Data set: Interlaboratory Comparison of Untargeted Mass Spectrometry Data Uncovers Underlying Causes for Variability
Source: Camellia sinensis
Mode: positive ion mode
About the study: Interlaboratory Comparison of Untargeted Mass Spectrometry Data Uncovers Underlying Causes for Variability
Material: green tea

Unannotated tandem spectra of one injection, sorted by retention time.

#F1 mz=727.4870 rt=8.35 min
M/Z & norm. int. \\
184.072 & 100 \\

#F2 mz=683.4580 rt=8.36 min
M/Z & norm. int. \\
184.074 & 100 \\

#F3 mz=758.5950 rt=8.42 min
M/Z & norm. int. \\
184.074 & 100 \\
185.078 & 6 \\

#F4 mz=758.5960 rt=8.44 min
M/Z & norm. int. \\
184.075 & 100 \\
185.077 & 6 \\
719.335 & 3 \\

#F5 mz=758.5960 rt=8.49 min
M/Z & norm. int. \\
184.074 & 100 \\
185.078 & 4 \\
719.333 & 6 \\
720.338 & 2 \\

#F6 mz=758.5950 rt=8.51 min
M/Z & norm. int. \\
184.074 & 100 \\
185.078 & 4 \\
371.163 & 2 \\
719.326 & 4 \\
720.342 & 3 \\

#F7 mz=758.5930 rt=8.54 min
M/Z & norm. int. \\
184.074 & 100 \\
185.076 & 7 \\
371.165 & 2 \\
719.333 & 8 \\
720.331 & 3 \\

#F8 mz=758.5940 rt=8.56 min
M/Z & norm. int. \\
184.074 & 100 \\
185.077 & 6 \\
719.336 & 6 \\

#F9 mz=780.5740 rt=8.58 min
M/Z & norm. int. \\
184.074 & 100 \\
185.071 & 2 \\

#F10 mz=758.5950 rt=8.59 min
M/Z & norm. int. \\
184.074 & 100 \\
185.077 & 8 \\
719.330 & 3 \\

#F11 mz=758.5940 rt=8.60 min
M/Z & norm. int. \\
184.074 & 100 \\
185.076 & 6 \\
719.329 & 3 \\

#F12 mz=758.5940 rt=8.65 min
M/Z & norm. int. \\
184.074 & 100 \\
185.077 & 8 \\

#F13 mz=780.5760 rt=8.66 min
M/Z & norm. int. \\
184.074 & 100 \\
185.074 & 4 \\
185.084 & 2 \\
501.356 & 2 \\
502.349 & 3 \\

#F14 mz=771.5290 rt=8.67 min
M/Z & norm. int. \\
184.075 & 5 \\
195.005 & 2 \\
517.403 & 2 \\
535.414 & 3 \\
539.372 & 2 \\
591.439 & 9 \\
609.451 & 100 \\
610.453 & 46 \\
611.437 & 3 \\
611.460 & 10 \\
631.563 & 2 \\
753.491 & 4 \\

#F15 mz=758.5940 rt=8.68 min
M/Z & norm. int. \\
184.074 & 100 \\
185.077 & 6 \\
719.333 & 2 \\

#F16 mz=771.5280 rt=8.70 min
M/Z & norm. int. \\
184.074 & 8 \\
195.004 & 5 \\
335.256 & 3 \\
517.398 & 4 \\
575.500 & 2 \\
591.436 & 6 \\
592.443 & 2 \\
608.444 & 2 \\
609.451 & 100 \\
610.454 & 50 \\
611.451 & 9 \\
611.489 & 2 \\
631.569 & 3 \\
753.486 & 6 \\

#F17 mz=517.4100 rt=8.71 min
M/Z & norm. int. \\
135.119 & 13 \\
149.134 & 12 \\
241.146 & 11 \\
241.175 & 13 \\
259.204 & 11 \\
261.223 & 13 \\
407.328 & 11 \\
425.341 & 43 \\
426.342 & 22 \\
443.350 & 20 \\
499.376 & 75 \\
500.381 & 23 \\
501.358 & 100 \\
502.356 & 30 \\

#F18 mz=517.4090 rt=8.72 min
M/Z & norm. int. \\
135.117 & 10 \\
241.143 & 14 \\
241.178 & 21 \\
259.206 & 14 \\
335.254 & 10 \\
405.301 & 11 \\
407.329 & 19 \\
425.341 & 49 \\
426.347 & 17 \\
443.352 & 28 \\
499.377 & 100 \\
500.381 & 37 \\
501.357 & 68 \\
502.358 & 25 \\

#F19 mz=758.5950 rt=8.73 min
M/Z & norm. int. \\
184.074 & 100 \\
185.077 & 6 \\

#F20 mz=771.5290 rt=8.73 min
M/Z & norm. int. \\
184.074 & 4 \\
195.005 & 5 \\
517.403 & 2 \\
539.373 & 2 \\
591.439 & 5 \\
609.451 & 100 \\
610.454 & 39 \\
611.456 & 13 \\
717.473 & 2 \\
736.482 & 4 \\
753.479 & 4 \\

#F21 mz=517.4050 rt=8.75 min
M/Z & norm. int. \\
121.101 & 8 \\
241.144 & 25 \\
259.208 & 9 \\
261.221 & 10 \\
335.257 & 19 \\
409.308 & 13 \\
425.344 & 17 \\
443.348 & 9 \\
475.341 & 10 \\
483.348 & 11 \\
499.380 & 37 \\
500.385 & 19 \\
501.358 & 100 \\
502.361 & 29 \\

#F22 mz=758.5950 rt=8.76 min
M/Z & norm. int. \\
184.074 & 100 \\
185.076 & 5 \\

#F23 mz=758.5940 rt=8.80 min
M/Z & norm. int. \\
184.074 & 100 \\
185.077 & 5 \\

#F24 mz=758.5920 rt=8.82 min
M/Z & norm. int. \\
184.074 & 100 \\
185.077 & 6 \\

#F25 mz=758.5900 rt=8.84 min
M/Z & norm. int. \\
184.074 & 100 \\
185.078 & 4 \\

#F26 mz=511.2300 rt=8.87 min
M/Z & norm. int. \\
339.288 & 100 \\
340.291 & 36 \\
371.166 & 39 \\
372.166 & 29 \\
391.160 & 17 \\
495.346 & 23 \\

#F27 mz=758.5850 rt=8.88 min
M/Z & norm. int. \\
184.074 & 100 \\
185.077 & 6 \\

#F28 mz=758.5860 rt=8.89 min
M/Z & norm. int. \\
184.074 & 100 \\
185.077 & 6 \\

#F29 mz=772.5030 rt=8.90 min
M/Z & norm. int. \\
184.074 & 30 \\
195.003 & 9 \\
277.178 & 20 \\
337.273 & 12 \\
609.450 & 16 \\
613.444 & 100 \\
614.450 & 45 \\
615.451 & 16 \\
631.456 & 69 \\
631.569 & 17 \\
632.461 & 20 \\
754.460 & 23 \\
754.503 & 9 \\
755.461 & 18 \\

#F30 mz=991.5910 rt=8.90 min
M/Z & norm. int. \\
990.578 & 1 \\
991.559 & 100 \\
991.666 & 1 \\
991.721 & 1 \\
